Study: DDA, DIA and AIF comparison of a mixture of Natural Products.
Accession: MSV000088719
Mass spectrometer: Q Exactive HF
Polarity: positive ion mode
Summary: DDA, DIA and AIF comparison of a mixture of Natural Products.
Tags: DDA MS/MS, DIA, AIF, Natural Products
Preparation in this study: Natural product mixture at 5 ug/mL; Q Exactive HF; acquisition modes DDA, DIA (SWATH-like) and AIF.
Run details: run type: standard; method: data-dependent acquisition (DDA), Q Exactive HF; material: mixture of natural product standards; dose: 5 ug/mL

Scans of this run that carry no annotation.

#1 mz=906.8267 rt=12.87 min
TOP: 226.9516 | HIGH: 90.9772,158.9642 | MID: 294.9393,362.9263,430.9139 | LOW: 303.3294

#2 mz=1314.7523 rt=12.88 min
TOP: 226.9516 | HIGH: 158.9642,362.9261,430.9143 | MID: 90.9772,294.9369,498.9021,566.8873 | LOW: 388.9494,634.8769

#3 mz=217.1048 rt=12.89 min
TOP: 217.1047 | HIGH: 80.9485 | MID: 62.9823,90.9770 | LOW: 123.8485

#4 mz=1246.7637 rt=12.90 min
TOP: 226.9517 | HIGH: 158.9642,362.9262,430.9140 | MID: 90.9772,294.9397,498.9007 | LOW: 226.9718,566.8890,634.8715

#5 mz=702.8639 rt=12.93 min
TOP: 90.9772,226.9517 | HIGH: 158.9643 | MID: 362.9264 | LOW: 294.9391,303.3435

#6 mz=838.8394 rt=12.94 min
TOP: 226.9516 | HIGH: 90.9772,158.9643 | MID: 294.9393,362.9267,430.9153 | LOW: 303.3384

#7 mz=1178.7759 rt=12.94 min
TOP: 226.9516 | HIGH: 158.9642,362.9264,430.9146 | MID: 90.9772,294.9401,498.9015 | LOW: 220.1982,566.8865,833.3859

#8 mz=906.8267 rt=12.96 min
TOP: 226.9515 | HIGH: 90.9771,158.9642 | MID: 294.9395,362.9257,430.9142

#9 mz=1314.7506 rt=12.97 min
TOP: 226.9516 | HIGH: 158.9641,362.9262,430.9144 | MID: 90.9772,294.9400,498.9018,566.8885 | LOW: 303.3221,634.8782

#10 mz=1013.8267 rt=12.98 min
TOP: 226.9517,265.9626 | HIGH: 90.9772,129.9877,158.9639 | MID: 197.9751,362.9251,401.9368,413.0017,430.9184

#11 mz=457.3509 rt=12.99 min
TOP: 457.3488 | MID: 184.8893,184.9808,218.9863 | LOW: 95.0624,128.9928,231.0282,303.3212

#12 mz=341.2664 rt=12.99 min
TOP: 341.2667 | MID: 64.9781,150.1348,204.2107,303.3238,314.1275
